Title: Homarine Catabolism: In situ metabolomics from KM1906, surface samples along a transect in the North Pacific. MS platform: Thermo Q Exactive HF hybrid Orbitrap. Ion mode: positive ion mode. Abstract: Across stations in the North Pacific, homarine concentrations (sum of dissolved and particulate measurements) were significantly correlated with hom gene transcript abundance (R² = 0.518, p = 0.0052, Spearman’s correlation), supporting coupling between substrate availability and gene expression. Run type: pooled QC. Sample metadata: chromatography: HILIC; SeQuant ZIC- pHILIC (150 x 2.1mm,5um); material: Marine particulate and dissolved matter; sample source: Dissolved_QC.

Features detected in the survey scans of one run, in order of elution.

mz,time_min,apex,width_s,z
556.989,11.25,3.7e4,19,-
705.105,11.25,2.9e4,12,-
89.080,11.25,2.4e4,39,-
105.070,11.25,2.1e4,21,-
139.076,11.25,2.0e4,30,-
374.041,11.25,2.0e4,13,-
115.051,11.25,1.9e4,22,-
162.076,11.25,1.9e4,25,-
216.160,11.25,1.9e4,11,-
158.077,11.26,4.0e4,60,-
199.058,11.26,2.0e4,49,-
474.998,11.28,9.5e4,19,-
292.014,11.28,5.3e4,147,-
634.967,11.28,4.0e4,19,-
184.145,11.28,2.9e4,22,-
115.087,11.28,2.4e4,325,-
304.249,11.28,2.0e4,30,-
381.046,11.28,1.8e4,7,-
359.064,11.29,2.5e4,12,-
727.086,11.29,2.4e4,8,-
192.087,11.29,2.2e4,12,-
530.993,11.31,2.8e4,14,-
168.029,11.32,2.4e4,21,-
419.002,11.34,7.4e4,18,-
197.154,11.34,2.0e4,15,-
131.082,11.34,2.0e4,54,-
85.052,11.34,1.9e4,11,-
312.041,11.36,4.8e4,124,-
182.045,11.36,3.0e4,18,-
496.979,11.36,2.4e4,15,-
656.949,11.36,2.4e4,19,-
299.258,11.36,2.3e4,30,-
270.148,11.36,2.0e4,24,-
128.071,11.36,1.9e4,13,-
330.264,11.36,1.8e4,7,-
156.077,11.37,9.7e4,104,-
354.099,11.37,4.1e4,121,-
556.843,11.37,2.3e4,6,-
258.207,11.37,2.0e4,29,-
309.108,11.37,1.8e4,6,-
355.935,11.39,6.1e4,159,-
413.988,11.39,3.3e4,115,-
352.260,11.39,2.2e4,13,-
157.123,11.39,1.8e4,22,-
89.071,11.40,4.0e4,10,-
82.053,11.40,2.2e4,85,-
130.123,11.40,2.0e4,39,-
188.948,11.40,1.8e4,10,-
429.016,11.42,2.3e4,140,-
139.112,11.42,2.3e4,22,-
255.232,11.42,1.8e4,18,-
106.051,11.43,9.2e4,5,-
216.096,11.43,2.9e4,58,-
479.865,11.43,2.4e4,65,-
165.991,11.43,1.8e4,12,-
105.045,11.45,3.1e4,17,-
161.129,11.45,2.7e4,165,-
340.084,11.45,1.8e4,35,-
211.170,11.45,1.8e4,10,-
162.009,11.46,3.3e4,136,-
197.042,11.46,2.2e4,51,-
280.900,11.48,2.0e4,14,-
178.058,11.48,1.9e4,19,-
127.076,11.48,1.8e4,14,-
205.086,11.50,2.2e4,44,-
157.086,11.51,2.2e4,14,-
243.207,11.51,2.1e4,27,-
107.967,11.51,2.1e4,150,-
215.053,11.53,2.5e4,50,-
284.295,11.53,2.1e4,41,-
150.014,11.54,2.6e4,18,-
103.051,11.56,5.2e4,16,-
227.176,11.56,2.0e4,23,-
460.855,11.56,1.9e4,24,-
101.060,11.58,2.6e4,54,-
252.109,11.58,2.3e4,7,-
132.965,11.58,2.1e4,32,-
178.123,11.59,3.7e4,81,-
183.040,11.59,1.9e4,17,-
104.107,11.61,7.1e4,51,-
124.100,11.61,2.0e4,26,-
162.076,11.62,2.2e4,15,-
117.066,11.64,7.4e4,26,-
360.150,11.64,3.6e4,107,-
210.097,11.64,2.4e4,18,-
266.173,11.64,2.4e4,222,-
87.045,11.65,1.9e4,18,-
202.144,11.65,1.8e4,13,-
251.985,11.65,1.8e4,18,-
149.117,11.68,2.0e4,97,-
237.911,11.68,1.9e4,20,-
190.977,11.68,1.8e4,8,-
211.096,11.70,2.1e4,29,-
381.298,11.72,2.4e4,76,-
141.091,11.72,2.3e4,151,-
138.055,11.72,1.9e4,36,-
258.207,11.72,1.8e4,7,-
120.004,11.73,2.4e4,14,-
102.055,11.73,1.9e4,31,-
477.869,11.73,1.8e4,12,-
109.076,11.75,2.4e4,40,-
170.154,11.75,1.8e4,7,-
110.072,11.77,6.1e4,123,-
96.056,11.77,5.4e4,13,-
137.057,11.77,4.5e4,6,-
120.056,11.77,4.3e4,12,-
84.045,11.77,4.3e4,22,-
366.109,11.77,3.8e4,100,-
216.095,11.77,3.1e4,44,-
97.051,11.77,2.3e4,14,-
107.061,11.77,2.2e4,16,-
144.928,11.78,7.2e4,149,-
85.052,11.78,5.9e4,10,-
130.050,11.78,4.9e4,19,-
159.023,11.78,3.2e4,7,-
70.041,11.78,2.6e4,11,-
128.107,11.78,2.5e4,482,-
158.986,11.78,2.4e4,29,-
73.040,11.78,2.2e4,7,-
192.024,11.78,2.1e4,13,-
274.910,11.81,2.5e4,60,-
245.194,11.81,2.3e4,66,-
383.877,11.81,2.3e4,12,-
313.997,11.81,2.0e4,7,-
64.017,11.83,8.2e4,274,-
234.918,11.83,7.5e4,58,-
300.885,11.83,7.1e4,121,-
89.072,11.83,4.3e4,18,-
279.903,11.83,3.7e4,32,-
105.045,11.83,3.4e4,11,-
304.900,11.83,3.0e4,71,-
366.373,11.83,2.2e4,52,-
260.151,11.84,2.6e4,52,-
285.120,11.84,2.3e4,11,-
168.029,11.84,2.3e4,21,-
84.081,11.84,2.2e4,14,-
201.033,11.84,2.0e4,12,-
78.956,11.86,2.2e4,183,-
321.914,11.86,2.0e4,40,-
186.186,11.86,1.8e4,43,-
280.900,11.87,2.7e4,41,-
139.112,11.87,2.5e4,53,-
113.046,11.87,2.1e4,10,-
144.077,11.87,1.8e4,10,-
168.946,11.89,7.8e4,117,-
156.964,11.89,4.5e4,48,-
240.919,11.89,4.5e4,119,-
162.053,11.89,4.0e4,14,-
360.324,11.89,2.1e4,59,-
162.998,11.89,1.8e4,8,-
399.891,11.91,5.6e4,129,-
378.863,11.91,4.3e4,36,-
416.847,11.91,2.5e4,54,-
137.984,11.91,2.5e4,55,-
482.837,11.91,2.0e4,49,-
139.076,11.91,1.9e4,29,-
382.877,11.92,7.2e4,64,-
352.909,11.92,4.4e4,123,-
190.957,11.92,2.2e4,216,-
108.045,11.92,2.0e4,34,-
227.528,11.92,1.9e4,19,-
118.062,11.94,5.4e4,18,-
112.980,11.94,3.7e4,69,-
338.870,11.94,3.3e4,64,-
210.040,11.95,2.2e4,12,-
190.977,11.95,1.8e4,15,-
178.946,11.97,3.4e4,41,-
272.143,11.97,2.4e4,31,-
322.867,11.97,2.3e4,57,-
273.254,11.97,2.1e4,6,-
375.938,11.97,1.9e4,14,-
176.103,11.98,8.6e4,19,-
322.910,11.98,6.9e4,68,-
198.085,11.98,5.1e4,17,-
234.941,11.98,4.2e4,41,-
556.843,11.98,2.2e4,45,-
191.111,11.98,2.0e4,8,-
178.009,11.98,1.9e4,21,-
124.040,11.98,1.8e4,40,-
356.881,12.00,7.1e4,123,-
134.045,12.00,5.7e4,17,-
452.881,12.00,2.5e4,60,-
335.978,12.00,2.3e4,121,-
460.855,12.00,2.3e4,27,-
202.922,12.00,2.3e4,52,-
582.839,12.00,2.1e4,60,-
159.077,12.01,6.5e4,24,-
422.870,12.01,3.7e4,71,-
132.965,12.01,1.8e4,27,-
113.071,12.03,2.7e4,46,-
195.088,12.03,2.0e4,32,-
173.081,12.05,2.4e4,119,-
456.884,12.05,2.1e4,57,-
121.102,12.05,1.9e4,17,-
397.916,12.06,4.2e4,155,-
438.829,12.06,2.2e4,48,-
474.894,12.08,7.8e4,263,-
105.045,12.08,3.6e4,8,-
164.107,12.08,2.1e4,7,-
99.067,12.08,1.8e4,46,-
